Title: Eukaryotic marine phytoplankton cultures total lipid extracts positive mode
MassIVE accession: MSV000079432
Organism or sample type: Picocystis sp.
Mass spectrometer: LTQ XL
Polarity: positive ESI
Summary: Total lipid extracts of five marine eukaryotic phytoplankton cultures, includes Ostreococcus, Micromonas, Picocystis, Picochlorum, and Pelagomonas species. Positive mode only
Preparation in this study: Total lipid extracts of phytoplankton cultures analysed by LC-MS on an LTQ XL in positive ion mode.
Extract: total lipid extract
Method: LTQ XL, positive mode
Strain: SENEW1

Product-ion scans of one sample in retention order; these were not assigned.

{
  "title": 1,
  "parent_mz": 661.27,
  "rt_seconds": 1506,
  "msms": [[221.065, 116], [235.107, 156], [247.177, 155], [265.091, 144], [291.264, 999], [309.067, 178], [335.173, 281], [535.204, 287], [573.330, 253], [617.326, 324]]
}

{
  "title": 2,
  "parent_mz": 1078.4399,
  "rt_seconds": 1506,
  "msms": [[704.198, 311], [706.190, 235], [736.246, 166], [780.161, 999], [781.179, 470], [782.149, 533], [798.133, 233], [1032.423, 244], [1058.322, 285], [1059.360, 186]]
}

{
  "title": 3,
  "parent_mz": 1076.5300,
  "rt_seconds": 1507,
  "msms": [[685.411, 107], [704.152, 442], [736.190, 179], [780.168, 999], [781.135, 173], [797.310, 119], [798.148, 160], [1032.440, 209], [1057.535, 113], [1058.382, 229]]
}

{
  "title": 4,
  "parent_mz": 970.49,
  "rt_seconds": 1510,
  "msms": [[642.244, 63], [662.217, 71], [673.207, 26], [674.276, 148], [676.327, 47], [691.217, 275], [692.277, 343], [920.502, 96], [942.554, 121], [952.513, 999]]
}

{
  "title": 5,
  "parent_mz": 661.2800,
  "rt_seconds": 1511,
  "msms": [[235.052, 140], [247.211, 213], [265.041, 131], [291.163, 999], [309.107, 153], [317.232, 142], [335.188, 303], [535.198, 329], [573.326, 297], [617.245, 338]]
}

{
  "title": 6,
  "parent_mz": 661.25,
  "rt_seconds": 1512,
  "msms": [[235.235, 136], [247.169, 242], [255.040, 128], [279.086, 124], [291.217, 999], [309.232, 140], [335.123, 344], [535.254, 444], [573.242, 313], [617.224, 304]]
}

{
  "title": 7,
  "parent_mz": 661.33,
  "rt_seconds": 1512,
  "msms": [[227.039, 193], [247.228, 224], [291.159, 999], [335.268, 260], [489.243, 191], [535.248, 257], [573.237, 220], [617.246, 467], [642.747, 201], [643.353, 675]]
}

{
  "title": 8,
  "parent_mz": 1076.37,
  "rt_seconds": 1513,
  "msms": [[704.131, 388], [736.236, 203], [754.156, 98], [780.081, 999], [797.268, 96], [798.170, 166], [1031.844, 107], [1032.447, 206], [1057.463, 130], [1058.369, 218]]
}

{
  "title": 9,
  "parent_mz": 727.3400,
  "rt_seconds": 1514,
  "msms": [[221.079, 264], [265.054, 380], [313.165, 596], [353.045, 507], [357.184, 926], [396.984, 261], [503.190, 999], [507.160, 259], [639.297, 627], [683.338, 992]]
}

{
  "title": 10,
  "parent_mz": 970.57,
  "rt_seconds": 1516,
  "msms": [[642.289, 63], [662.212, 72], [674.288, 145], [676.308, 44], [691.208, 279], [692.281, 360], [920.493, 84], [941.693, 27], [942.565, 110], [952.500, 999]]
}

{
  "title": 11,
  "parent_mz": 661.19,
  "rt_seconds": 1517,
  "msms": [[235.085, 151], [247.201, 160], [291.155, 999], [299.160, 175], [317.201, 136], [335.080, 390], [353.212, 144], [535.254, 257], [573.329, 217], [617.266, 322]]
}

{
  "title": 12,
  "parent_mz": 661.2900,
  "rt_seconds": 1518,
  "msms": [[235.120, 175], [247.169, 200], [265.102, 123], [291.205, 999], [317.185, 140], [335.159, 348], [343.244, 115], [535.194, 245], [573.322, 340], [617.300, 266]]
}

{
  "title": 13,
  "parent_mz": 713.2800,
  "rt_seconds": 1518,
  "msms": [[221.043, 391], [265.126, 284], [299.025, 464], [309.145, 311], [343.192, 855], [353.291, 214], [397.172, 188], [503.150, 999], [625.308, 316], [669.287, 635]]
}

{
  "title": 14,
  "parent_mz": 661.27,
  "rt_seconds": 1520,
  "msms": [[235.120, 204], [247.201, 208], [291.270, 999], [309.120, 141], [335.099, 411], [535.245, 305], [573.248, 392], [617.248, 369], [642.317, 451], [643.247, 200]]
}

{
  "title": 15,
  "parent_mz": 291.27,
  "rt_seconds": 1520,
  "msms": [[85.042, 77], [119.148, 130], [134.961, 111], [146.985, 331], [165.095, 73], [217.825, 34], [247.258, 999]]
}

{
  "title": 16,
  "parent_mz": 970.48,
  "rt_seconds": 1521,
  "msms": [[642.276, 81], [658.321, 33], [662.387, 56], [673.614, 35], [674.317, 138], [691.214, 255], [692.232, 368], [920.576, 87], [942.571, 140], [952.524, 999]]
}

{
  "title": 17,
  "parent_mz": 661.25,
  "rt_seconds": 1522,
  "msms": [[235.044, 187], [247.114, 196], [265.142, 137], [291.164, 999], [309.139, 153], [335.108, 391], [529.405, 155], [535.283, 332], [573.348, 295], [617.227, 314]]
}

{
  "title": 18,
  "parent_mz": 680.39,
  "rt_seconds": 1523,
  "msms": [[291.164, 65], [292.205, 33], [309.153, 27], [335.131, 33], [535.237, 26], [573.289, 27], [617.277, 31], [661.294, 999], [662.263, 806], [663.298, 171]]
}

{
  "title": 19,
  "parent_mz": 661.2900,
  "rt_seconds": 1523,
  "msms": [[235.036, 150], [247.242, 158], [291.181, 999], [309.051, 103], [317.224, 130], [335.120, 353], [343.239, 103], [535.198, 306], [573.320, 253], [617.338, 296]]
}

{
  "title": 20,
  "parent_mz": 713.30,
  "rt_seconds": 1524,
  "msms": [[265.205, 262], [299.044, 549], [309.044, 277], [343.155, 620], [353.283, 329], [397.167, 196], [415.151, 171], [503.241, 999], [625.397, 339], [669.375, 465]]
}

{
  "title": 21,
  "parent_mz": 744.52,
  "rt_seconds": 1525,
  "msms": [[265.132, 36], [309.103, 40], [313.174, 53], [357.050, 74], [503.154, 87], [639.310, 41], [683.248, 39], [726.695, 104], [727.339, 999], [728.421, 125]]
}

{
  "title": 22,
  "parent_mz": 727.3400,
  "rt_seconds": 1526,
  "msms": [[221.145, 635], [309.059, 658], [313.214, 609], [353.168, 296], [356.962, 934], [459.156, 329], [503.281, 999], [639.236, 526], [683.443, 768], [708.830, 279]]
}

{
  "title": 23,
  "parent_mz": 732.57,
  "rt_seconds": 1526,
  "msms": [[299.137, 33], [309.172, 35], [343.119, 44], [344.098, 44], [503.192, 39], [504.262, 52], [670.368, 34], [713.321, 250], [714.331, 999], [715.341, 204]]
}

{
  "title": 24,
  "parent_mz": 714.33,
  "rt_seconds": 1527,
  "msms": [[221.017, 527], [265.028, 630], [299.129, 804], [343.009, 996], [344.183, 815], [353.105, 509], [503.232, 999], [504.188, 927], [626.375, 677], [670.329, 740]]
}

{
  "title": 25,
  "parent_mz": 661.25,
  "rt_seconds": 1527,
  "msms": [[247.225, 230], [255.091, 127], [291.154, 999], [299.090, 133], [309.027, 132], [317.161, 161], [335.119, 346], [535.262, 319], [573.342, 237], [617.338, 384]]
}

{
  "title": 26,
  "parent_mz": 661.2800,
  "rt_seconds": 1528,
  "msms": [[235.112, 158], [247.191, 212], [264.998, 126], [291.253, 999], [299.193, 118], [309.126, 122], [335.169, 351], [535.261, 353], [573.258, 294], [617.251, 290]]
}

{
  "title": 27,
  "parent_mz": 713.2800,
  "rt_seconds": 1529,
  "msms": [[220.893, 238], [265.138, 344], [299.293, 413], [309.130, 411], [343.163, 764], [353.153, 346], [397.226, 235], [503.280, 999], [625.296, 350], [669.295, 547]]
}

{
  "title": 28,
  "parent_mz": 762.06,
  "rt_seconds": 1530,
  "msms": [[335.300, 197], [535.416, 184], [547.276, 256], [583.562, 375], [619.381, 191], [621.436, 242], [717.419, 163], [742.593, 371], [743.291, 999], [744.347, 547]]
}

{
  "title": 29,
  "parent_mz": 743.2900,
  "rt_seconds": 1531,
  "msms": [[229.146, 108], [285.193, 175], [489.070, 111], [547.082, 267], [571.468, 999], [627.310, 194], [631.132, 99], [634.919, 146], [671.212, 88], [725.475, 136]]
}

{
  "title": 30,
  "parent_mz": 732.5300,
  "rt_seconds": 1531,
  "msms": [[265.063, 30], [299.094, 32], [309.069, 26], [343.098, 41], [344.100, 43], [503.229, 33], [504.279, 52], [713.513, 226], [714.350, 999], [715.333, 228]]
}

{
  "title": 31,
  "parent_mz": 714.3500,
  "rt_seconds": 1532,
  "msms": [[265.060, 337], [299.058, 645], [309.132, 414], [343.109, 685], [353.163, 297], [503.202, 999], [504.181, 334], [625.280, 424], [669.323, 328], [670.349, 244]]
}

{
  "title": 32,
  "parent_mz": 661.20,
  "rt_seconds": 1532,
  "msms": [[235.090, 214], [247.171, 168], [279.076, 127], [291.230, 999], [299.129, 135], [309.118, 190], [335.167, 415], [535.284, 374], [573.285, 343], [617.282, 412]]
}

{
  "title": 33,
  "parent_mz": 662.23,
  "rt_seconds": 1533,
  "msms": [[235.136, 232], [265.025, 188], [291.133, 953], [292.279, 999], [335.092, 355], [336.209, 499], [536.124, 359], [574.126, 394], [605.295, 303], [618.255, 644]]
}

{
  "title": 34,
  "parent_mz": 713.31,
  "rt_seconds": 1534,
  "msms": [[221.075, 225], [265.118, 299], [299.147, 566], [309.082, 332], [343.137, 839], [353.217, 245], [449.302, 253], [503.301, 999], [625.269, 382], [669.323, 458]]
}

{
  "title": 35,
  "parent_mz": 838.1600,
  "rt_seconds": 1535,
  "msms": [[313.245, 745], [339.228, 595], [465.145, 90], [539.216, 999], [565.248, 423], [577.431, 791], [595.527, 137], [803.380, 93], [819.343, 109], [821.316, 119]]
}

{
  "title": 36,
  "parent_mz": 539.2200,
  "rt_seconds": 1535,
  "msms": [[190.946, 111], [239.114, 372], [257.267, 377], [265.081, 80], [313.222, 999], [355.139, 101], [396.972, 20], [503.098, 21], [521.276, 54]]
}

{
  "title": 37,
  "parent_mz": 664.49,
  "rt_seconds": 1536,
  "msms": [[277.266, 26], [495.267, 28], [551.249, 314], [552.322, 163], [607.311, 999], [608.298, 440], [647.199, 317]]
}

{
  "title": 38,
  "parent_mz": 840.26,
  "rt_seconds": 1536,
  "msms": [[313.265, 882], [339.252, 525], [341.351, 208], [539.245, 999], [540.232, 212], [565.245, 338], [577.462, 480], [578.475, 205], [579.561, 352], [595.328, 172]]
}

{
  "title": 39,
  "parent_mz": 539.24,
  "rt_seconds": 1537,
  "msms": [[190.990, 119], [239.031, 372], [240.105, 39], [257.218, 398], [265.105, 86], [313.197, 999], [314.292, 93], [355.226, 86], [503.400, 38], [521.280, 47]]
}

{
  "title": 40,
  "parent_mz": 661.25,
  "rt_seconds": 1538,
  "msms": [[235.133, 154], [247.114, 180], [264.981, 151], [291.220, 999], [299.155, 135], [309.099, 138], [335.174, 301], [535.161, 290], [573.297, 182], [617.294, 230]]
}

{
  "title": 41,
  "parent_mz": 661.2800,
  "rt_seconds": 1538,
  "msms": [[235.095, 147], [247.163, 191], [291.215, 999], [299.086, 172], [309.076, 150], [317.250, 185], [335.142, 295], [535.244, 267], [573.273, 293], [617.203, 390]]
}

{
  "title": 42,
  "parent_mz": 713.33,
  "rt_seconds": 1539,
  "msms": [[221.026, 190], [264.978, 176], [299.226, 528], [308.987, 456], [343.207, 529], [353.315, 225], [415.153, 257], [503.230, 999], [625.329, 344], [669.331, 659]]
}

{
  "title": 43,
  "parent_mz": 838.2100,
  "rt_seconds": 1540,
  "msms": [[313.254, 746], [339.237, 551], [465.231, 62], [539.247, 999], [565.230, 407], [577.452, 745], [595.423, 171], [611.419, 75], [803.417, 90], [821.308, 96]]
}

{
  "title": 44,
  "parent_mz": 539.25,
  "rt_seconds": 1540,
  "msms": [[191.065, 118], [208.898, 30], [221.156, 23], [239.133, 408], [257.209, 450], [265.042, 106], [313.303, 999], [355.281, 135], [521.165, 46]]
}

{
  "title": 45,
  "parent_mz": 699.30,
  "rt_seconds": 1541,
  "msms": [[221.111, 205], [265.099, 230], [285.140, 501], [309.122, 376], [329.131, 904], [353.154, 352], [459.302, 186], [503.219, 999], [611.362, 213], [655.365, 464]]
}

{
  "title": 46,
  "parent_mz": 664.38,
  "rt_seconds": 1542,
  "msms": [[277.216, 72], [321.238, 29], [535.197, 51], [551.229, 331], [552.289, 195], [559.263, 30], [607.305, 999], [608.301, 445], [647.231, 980], [648.341, 39]]
}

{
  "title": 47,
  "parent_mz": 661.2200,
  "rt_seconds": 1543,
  "msms": [[235.113, 122], [247.249, 201], [291.127, 999], [299.247, 121], [309.157, 156], [317.226, 122], [335.175, 315], [535.225, 257], [573.382, 278], [617.270, 308]]
}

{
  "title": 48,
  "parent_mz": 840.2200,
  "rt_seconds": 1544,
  "msms": [[313.272, 840], [314.277, 123], [339.237, 641], [539.255, 999], [540.247, 236], [565.221, 351], [577.454, 564], [578.525, 259], [579.536, 125], [595.463, 152]]
}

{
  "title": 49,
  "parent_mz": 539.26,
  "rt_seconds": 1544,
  "msms": [[191.003, 149], [239.061, 397], [240.074, 49], [257.265, 439], [265.086, 91], [313.205, 999], [314.305, 176], [355.292, 117], [521.214, 36], [522.188, 37]]
}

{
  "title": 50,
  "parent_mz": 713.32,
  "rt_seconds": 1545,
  "msms": [[221.143, 211], [265.035, 369], [299.171, 510], [309.108, 307], [343.071, 555], [397.223, 168], [459.363, 194], [503.249, 999], [625.318, 364], [669.352, 479]]
}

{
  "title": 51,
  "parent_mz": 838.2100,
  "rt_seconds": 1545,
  "msms": [[313.252, 777], [339.287, 588], [465.180, 74], [539.252, 999], [565.183, 420], [577.497, 731], [594.949, 44], [595.556, 142], [803.507, 82], [821.327, 106]]
}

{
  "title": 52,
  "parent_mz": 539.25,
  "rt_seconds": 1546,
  "msms": [[190.983, 105], [239.083, 394], [257.199, 400], [264.984, 80], [313.203, 999], [355.193, 101], [503.211, 31], [521.489, 28]]
}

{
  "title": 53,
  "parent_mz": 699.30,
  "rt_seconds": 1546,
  "msms": [[221.020, 437], [265.066, 409], [285.099, 857], [309.200, 624], [329.155, 808], [353.171, 386], [459.211, 365], [503.170, 999], [611.314, 507], [655.305, 685]]
}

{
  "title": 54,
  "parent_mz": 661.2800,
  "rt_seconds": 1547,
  "msms": [[247.224, 166], [265.043, 115], [291.159, 999], [299.162, 114], [317.218, 153], [335.184, 356], [535.199, 276], [573.228, 283], [605.325, 170], [617.259, 252]]
}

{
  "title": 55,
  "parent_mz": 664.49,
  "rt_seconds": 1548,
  "msms": [[277.161, 84], [321.127, 35], [535.215, 56], [551.220, 136], [552.271, 81], [603.285, 34], [607.315, 432], [608.309, 217], [647.271, 999], [648.282, 115]]
}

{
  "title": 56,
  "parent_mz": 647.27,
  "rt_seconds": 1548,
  "msms": [[233.181, 145], [235.040, 175], [255.193, 135], [277.103, 999], [309.095, 177], [321.191, 363], [353.142, 136], [535.316, 575], [559.233, 274], [603.256, 227]]
}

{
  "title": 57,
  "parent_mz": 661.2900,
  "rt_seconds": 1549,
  "msms": [[265.089, 131], [291.272, 999], [305.137, 114], [309.141, 131], [317.256, 125], [335.234, 302], [441.115, 148], [535.252, 171], [573.200, 210], [617.293, 394]]
}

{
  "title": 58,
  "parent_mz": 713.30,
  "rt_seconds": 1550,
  "msms": [[221.111, 137], [265.075, 191], [299.162, 488], [309.167, 307], [343.177, 720], [353.162, 135], [397.168, 138], [503.191, 999], [625.325, 293], [669.336, 401]]
}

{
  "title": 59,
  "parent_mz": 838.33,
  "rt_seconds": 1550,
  "msms": [[313.258, 795], [339.239, 557], [465.275, 68], [539.279, 999], [565.336, 348], [575.391, 81], [576.641, 76], [577.488, 679], [595.378, 158], [821.504, 75]]
}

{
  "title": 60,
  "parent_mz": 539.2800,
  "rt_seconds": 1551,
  "msms": [[190.928, 126], [208.960, 24], [221.225, 27], [239.153, 387], [257.214, 375], [264.973, 128], [313.290, 999], [314.332, 25], [355.131, 126], [521.167, 83]]
}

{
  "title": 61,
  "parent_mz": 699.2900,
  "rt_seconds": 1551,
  "msms": [[265.122, 205], [285.165, 332], [309.131, 265], [329.120, 536], [353.241, 193], [396.985, 160], [459.176, 153], [503.261, 999], [611.380, 426], [655.403, 364]]
}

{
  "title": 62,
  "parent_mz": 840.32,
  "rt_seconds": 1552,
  "msms": [[313.289, 804], [314.376, 115], [339.291, 617], [340.299, 113], [539.236, 999], [540.232, 248], [565.218, 355], [577.455, 539], [578.489, 245], [595.439, 162]]
}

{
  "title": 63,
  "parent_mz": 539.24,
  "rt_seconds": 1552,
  "msms": [[191.016, 136], [239.069, 438], [240.096, 63], [257.172, 476], [258.221, 49], [265.017, 135], [313.191, 999], [314.285, 133], [355.271, 91], [503.227, 34]]
}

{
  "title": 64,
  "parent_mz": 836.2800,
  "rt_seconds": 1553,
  "msms": [[313.191, 778], [337.278, 480], [465.192, 116], [539.267, 940], [563.193, 477], [575.416, 999], [593.446, 58], [801.556, 173], [817.277, 82], [819.333, 57]]
}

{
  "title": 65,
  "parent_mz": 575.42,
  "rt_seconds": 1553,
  "msms": [[163.091, 65], [189.030, 60], [221.196, 63], [245.222, 292], [263.098, 630], [301.016, 67], [313.276, 999], [319.316, 501], [483.498, 134], [501.529, 276]]
}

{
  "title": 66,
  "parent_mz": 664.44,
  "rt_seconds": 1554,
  "msms": [[277.144, 67], [321.149, 36], [535.181, 59], [551.204, 314], [552.267, 117], [559.327, 29], [607.261, 999], [608.311, 366], [647.210, 989], [648.349, 145]]
}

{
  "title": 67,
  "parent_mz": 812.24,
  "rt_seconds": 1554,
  "msms": [[313.242, 999], [331.057, 37], [465.152, 67], [539.240, 918], [551.420, 956], [568.996, 62], [617.880, 63], [777.411, 57]]
}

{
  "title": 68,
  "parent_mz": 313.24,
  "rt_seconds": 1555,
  "msms": [[95.053, 324], [97.015, 109], [109.077, 369], [123.108, 217], [137.138, 97], [151.059, 75], [165.156, 122], [173.130, 57], [239.097, 288], [257.263, 999]]
}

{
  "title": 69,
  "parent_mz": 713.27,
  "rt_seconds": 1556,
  "msms": [[220.986, 213], [265.139, 257], [299.114, 371], [309.186, 340], [343.019, 597], [353.170, 144], [415.206, 168], [503.169, 999], [625.302, 482], [669.306, 429]]
}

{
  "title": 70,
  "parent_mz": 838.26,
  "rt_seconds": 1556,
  "msms": [[313.277, 832], [337.228, 171], [339.289, 370], [539.283, 999], [563.302, 138], [565.329, 272], [575.426, 274], [576.559, 126], [577.516, 521], [595.578, 87]]
}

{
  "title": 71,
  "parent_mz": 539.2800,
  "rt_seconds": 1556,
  "msms": [[190.888, 139], [208.973, 28], [221.155, 29], [239.070, 480], [257.270, 398], [265.020, 148], [313.221, 999], [314.231, 69], [355.276, 154], [521.108, 63]]
}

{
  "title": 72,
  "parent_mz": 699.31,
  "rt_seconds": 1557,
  "msms": [[221.146, 282], [265.140, 271], [285.117, 410], [309.034, 428], [329.153, 713], [353.264, 272], [397.169, 246], [503.259, 999], [611.288, 460], [655.374, 557]]
}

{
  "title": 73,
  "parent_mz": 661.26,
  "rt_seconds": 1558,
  "msms": [[235.125, 181], [247.174, 236], [291.159, 999], [317.177, 149], [335.170, 289], [378.977, 109], [535.249, 317], [573.293, 247], [605.371, 167], [617.353, 318]]
}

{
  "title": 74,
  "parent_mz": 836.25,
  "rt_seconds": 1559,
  "msms": [[313.235, 834], [337.304, 474], [465.135, 75], [539.209, 972], [563.183, 428], [573.462, 82], [575.429, 999], [591.293, 93], [801.504, 185], [817.316, 85]]
}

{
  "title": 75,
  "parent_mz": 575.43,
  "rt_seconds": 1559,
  "msms": [[175.090, 96], [239.068, 103], [245.149, 483], [263.242, 538], [297.288, 78], [301.368, 108], [313.299, 999], [319.070, 674], [335.153, 124], [501.536, 204]]
}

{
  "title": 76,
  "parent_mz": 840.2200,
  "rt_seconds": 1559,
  "msms": [[313.277, 863], [314.325, 164], [339.219, 618], [340.325, 119], [539.226, 999], [540.282, 280], [565.196, 414], [577.410, 626], [578.485, 248], [595.414, 150]]
}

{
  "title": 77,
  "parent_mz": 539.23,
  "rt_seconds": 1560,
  "msms": [[190.902, 118], [239.045, 378], [240.108, 37], [257.248, 315], [258.207, 54], [265.029, 98], [313.230, 999], [314.219, 146], [355.213, 102], [521.130, 51]]
}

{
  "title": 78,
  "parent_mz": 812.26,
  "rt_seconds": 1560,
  "msms": [[313.226, 999], [331.074, 32], [465.216, 86], [539.201, 963], [551.435, 914], [568.877, 53], [777.409, 78]]
}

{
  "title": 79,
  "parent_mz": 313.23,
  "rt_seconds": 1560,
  "msms": [[95.081, 390], [97.032, 108], [102.990, 80], [108.983, 421], [111.066, 73], [123.062, 338], [137.123, 145], [221.188, 59], [239.147, 216], [257.239, 999]]
}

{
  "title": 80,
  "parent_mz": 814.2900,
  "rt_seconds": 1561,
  "msms": [[313.230, 999], [314.298, 199], [331.137, 41], [465.173, 88], [539.238, 850], [540.256, 237], [551.492, 711], [552.447, 303], [568.964, 98], [777.297, 55]]
}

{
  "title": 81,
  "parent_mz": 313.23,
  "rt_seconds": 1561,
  "msms": [[94.997, 496], [97.045, 163], [109.075, 424], [123.082, 269], [137.059, 131], [151.185, 86], [221.126, 80], [239.081, 265], [257.189, 999], [258.161, 137]]
}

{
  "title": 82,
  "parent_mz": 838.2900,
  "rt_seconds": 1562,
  "msms": [[313.257, 999], [337.286, 365], [339.258, 198], [539.230, 984], [540.219, 183], [563.248, 280], [565.305, 147], [575.442, 490], [576.484, 228], [577.552, 300]]
}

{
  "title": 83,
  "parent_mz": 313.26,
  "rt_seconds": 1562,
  "msms": [[94.965, 389], [97.032, 172], [108.992, 393], [111.073, 74], [123.039, 246], [137.032, 157], [151.056, 108], [165.144, 61], [239.104, 171], [257.187, 999]]
}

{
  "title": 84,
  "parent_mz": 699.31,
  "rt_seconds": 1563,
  "msms": [[221.144, 253], [265.149, 226], [285.262, 485], [309.138, 445], [329.078, 679], [353.117, 222], [397.266, 222], [503.195, 999], [611.405, 378], [655.368, 527]]
}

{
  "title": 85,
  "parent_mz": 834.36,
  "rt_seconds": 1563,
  "msms": [[261.172, 88], [313.254, 480], [335.327, 366], [539.359, 481], [561.239, 322], [573.515, 999], [591.336, 698], [781.365, 124], [799.450, 412], [817.300, 879]]
}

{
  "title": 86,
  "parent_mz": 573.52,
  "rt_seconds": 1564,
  "msms": [[243.205, 301], [261.229, 999], [299.166, 76], [313.286, 720], [317.182, 972], [333.322, 262], [481.370, 139], [499.471, 606], [517.504, 495], [555.374, 76]]
}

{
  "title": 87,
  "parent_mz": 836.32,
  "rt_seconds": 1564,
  "msms": [[313.254, 892], [337.287, 442], [539.226, 999], [563.261, 402], [573.461, 175], [574.631, 116], [575.485, 933], [591.293, 148], [801.465, 220], [817.282, 226]]
}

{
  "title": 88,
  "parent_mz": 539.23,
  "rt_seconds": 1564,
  "msms": [[165.137, 22], [190.937, 83], [221.267, 33], [239.118, 347], [257.243, 362], [265.071, 97], [313.247, 999], [314.218, 27], [355.252, 90], [503.382, 53]]
}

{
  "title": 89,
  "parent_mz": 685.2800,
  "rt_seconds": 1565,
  "msms": [[221.030, 188], [265.111, 329], [271.143, 516], [309.087, 453], [315.121, 541], [353.090, 244], [421.243, 167], [503.265, 999], [597.323, 397], [641.263, 457]]
}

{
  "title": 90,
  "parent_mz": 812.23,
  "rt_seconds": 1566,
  "msms": [[313.236, 999], [331.137, 31], [465.238, 76], [539.239, 919], [551.467, 904], [568.945, 59], [777.347, 66]]
}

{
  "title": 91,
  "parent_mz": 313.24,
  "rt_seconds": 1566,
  "msms": [[94.980, 378], [97.036, 140], [103.063, 74], [109.014, 398], [123.072, 174], [125.066, 105], [137.019, 122], [221.088, 74], [239.064, 260], [257.275, 999]]
}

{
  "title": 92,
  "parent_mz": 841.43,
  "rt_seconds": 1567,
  "msms": [[313.237, 240], [314.235, 181], [339.289, 140], [539.253, 151], [540.243, 248], [578.592, 212], [583.251, 156], [613.439, 238], [614.433, 158], [615.470, 999]]
}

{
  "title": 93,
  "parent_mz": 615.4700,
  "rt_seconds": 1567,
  "msms": [[301.291, 108], [302.245, 98], [303.279, 837], [313.214, 546], [314.242, 86], [335.311, 323], [336.772, 195], [357.231, 87], [358.301, 129], [359.194, 999]]
}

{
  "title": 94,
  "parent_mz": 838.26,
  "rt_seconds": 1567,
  "msms": [[313.261, 999], [314.361, 132], [337.267, 407], [539.248, 913], [540.237, 216], [563.212, 350], [564.295, 100], [575.442, 671], [576.457, 235], [801.411, 151]]
}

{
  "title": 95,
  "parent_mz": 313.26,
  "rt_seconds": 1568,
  "msms": [[95.052, 570], [97.029, 176], [108.942, 365], [111.107, 103], [123.031, 237], [125.074, 91], [137.016, 169], [151.177, 85], [239.114, 282], [257.175, 999]]
}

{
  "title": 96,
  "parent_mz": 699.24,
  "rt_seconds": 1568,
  "msms": [[221.047, 367], [265.180, 342], [285.019, 646], [309.098, 444], [329.229, 959], [353.344, 292], [459.239, 211], [503.262, 999], [611.310, 515], [655.347, 557]]
}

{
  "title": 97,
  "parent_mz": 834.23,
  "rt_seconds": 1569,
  "msms": [[261.214, 113], [313.243, 531], [335.250, 429], [539.360, 507], [561.285, 400], [573.458, 999], [591.327, 774], [781.470, 172], [799.372, 484], [817.250, 842]]
}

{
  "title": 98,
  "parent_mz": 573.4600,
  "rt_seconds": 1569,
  "msms": [[173.168, 114], [243.290, 266], [261.165, 849], [299.182, 137], [313.235, 449], [317.196, 999], [333.123, 103], [481.513, 266], [499.499, 506], [517.369, 302]]
}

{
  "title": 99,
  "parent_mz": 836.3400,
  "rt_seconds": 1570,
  "msms": [[313.241, 852], [337.358, 389], [539.246, 999], [563.258, 322], [573.410, 427], [574.530, 265], [575.483, 779], [591.318, 348], [817.223, 500], [818.167, 209]]
}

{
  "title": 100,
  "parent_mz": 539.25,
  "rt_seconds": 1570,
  "msms": [[190.993, 151], [209.061, 23], [221.130, 21], [239.131, 416], [257.256, 486], [265.052, 130], [313.207, 999], [355.189, 146], [503.327, 21], [521.201, 43]]
}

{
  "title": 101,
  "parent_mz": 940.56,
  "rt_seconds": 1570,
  "msms": [[629.455, 71], [630.266, 186], [631.271, 85], [662.268, 47], [908.574, 999], [909.535, 815], [910.608, 126]]
}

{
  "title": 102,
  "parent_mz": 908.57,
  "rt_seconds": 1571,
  "msms": [[500.307, 34], [526.282, 71], [557.248, 25], [558.258, 70], [629.298, 216], [630.325, 999], [631.263, 393]]
}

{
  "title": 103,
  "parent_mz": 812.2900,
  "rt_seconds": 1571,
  "msms": [[311.276, 24], [313.227, 990], [331.081, 30], [465.241, 103], [537.280, 24], [539.188, 946], [549.461, 28], [551.407, 999], [568.842, 69], [777.414, 70]]
}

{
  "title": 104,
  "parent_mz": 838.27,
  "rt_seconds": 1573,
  "msms": [[313.241, 999], [314.263, 171], [337.289, 437], [539.210, 879], [540.260, 244], [563.249, 390], [575.371, 755], [576.445, 261], [801.392, 207], [819.256, 195]]
}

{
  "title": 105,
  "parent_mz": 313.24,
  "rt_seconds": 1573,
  "msms": [[95.011, 469], [97.039, 183], [109.061, 478], [110.901, 93], [122.990, 323], [137.045, 128], [163.102, 76], [239.096, 245], [257.287, 999], [258.210, 115]]
}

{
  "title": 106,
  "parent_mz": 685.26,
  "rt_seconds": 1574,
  "msms": [[221.110, 266], [265.121, 343], [271.156, 461], [309.166, 346], [315.026, 641], [353.124, 220], [415.229, 208], [503.277, 999], [597.303, 382], [641.411, 664]]
}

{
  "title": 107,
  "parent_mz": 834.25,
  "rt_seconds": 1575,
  "msms": [[261.157, 90], [313.245, 504], [335.293, 394], [539.239, 449], [561.244, 368], [573.426, 999], [591.441, 683], [781.359, 125], [799.409, 426], [817.344, 803]]
}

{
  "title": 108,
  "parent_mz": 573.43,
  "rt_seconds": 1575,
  "msms": [[187.140, 63], [243.251, 130], [261.224, 654], [299.178, 101], [313.338, 459], [317.306, 999], [333.153, 124], [499.486, 299], [517.376, 331], [555.390, 102]]
}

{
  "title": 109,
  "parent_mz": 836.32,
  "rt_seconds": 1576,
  "msms": [[313.262, 695], [335.237, 434], [539.271, 785], [561.230, 384], [573.469, 802], [574.450, 386], [591.362, 675], [799.380, 398], [817.267, 999], [818.287, 371]]
}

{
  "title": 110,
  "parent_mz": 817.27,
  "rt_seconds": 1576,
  "msms": [[261.239, 125], [313.270, 217], [335.280, 178], [539.317, 221], [561.167, 233], [573.472, 299], [591.364, 999], [745.441, 111], [781.437, 109], [799.348, 528]]
}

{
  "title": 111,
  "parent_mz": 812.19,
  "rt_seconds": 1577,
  "msms": [[311.276, 66], [313.236, 999], [465.219, 82], [537.277, 77], [539.218, 950], [540.188, 54], [549.460, 90], [550.585, 55], [551.467, 869], [777.441, 47]]
}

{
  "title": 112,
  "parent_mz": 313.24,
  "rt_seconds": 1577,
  "msms": [[95.099, 370], [96.950, 113], [109.002, 401], [111.056, 102], [123.063, 322], [125.062, 81], [137.090, 139], [201.092, 65], [239.148, 210], [257.285, 999]]
}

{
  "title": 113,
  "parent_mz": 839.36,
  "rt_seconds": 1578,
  "msms": [[313.276, 566], [314.309, 246], [337.292, 175], [539.266, 371], [540.249, 364], [575.492, 177], [576.477, 396], [577.495, 194], [613.449, 999], [820.296, 222]]
}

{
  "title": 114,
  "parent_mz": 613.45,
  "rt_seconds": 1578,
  "msms": [[301.241, 869], [313.254, 545], [335.271, 406], [357.227, 999], [577.590, 63]]
}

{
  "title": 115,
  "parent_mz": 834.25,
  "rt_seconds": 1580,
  "msms": [[261.168, 104], [313.304, 498], [335.251, 397], [539.250, 459], [561.228, 326], [573.460, 999], [591.327, 720], [781.388, 170], [799.343, 430], [817.285, 811]]
}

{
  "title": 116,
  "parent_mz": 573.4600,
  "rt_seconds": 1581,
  "msms": [[243.186, 232], [261.230, 678], [299.323, 103], [313.230, 421], [317.225, 999], [333.270, 120], [481.394, 178], [499.495, 362], [517.355, 262], [555.527, 76]]
}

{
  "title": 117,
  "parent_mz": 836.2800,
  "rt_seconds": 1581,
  "msms": [[313.282, 502], [335.239, 389], [539.291, 500], [561.215, 331], [573.489, 791], [574.483, 360], [591.311, 712], [799.375, 392], [817.234, 999], [818.279, 350]]
}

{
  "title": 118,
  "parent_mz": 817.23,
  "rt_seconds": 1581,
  "msms": [[261.276, 99], [313.267, 219], [335.209, 156], [539.246, 264], [561.251, 156], [573.458, 279], [591.346, 999], [763.398, 76], [781.434, 112], [799.427, 453]]
}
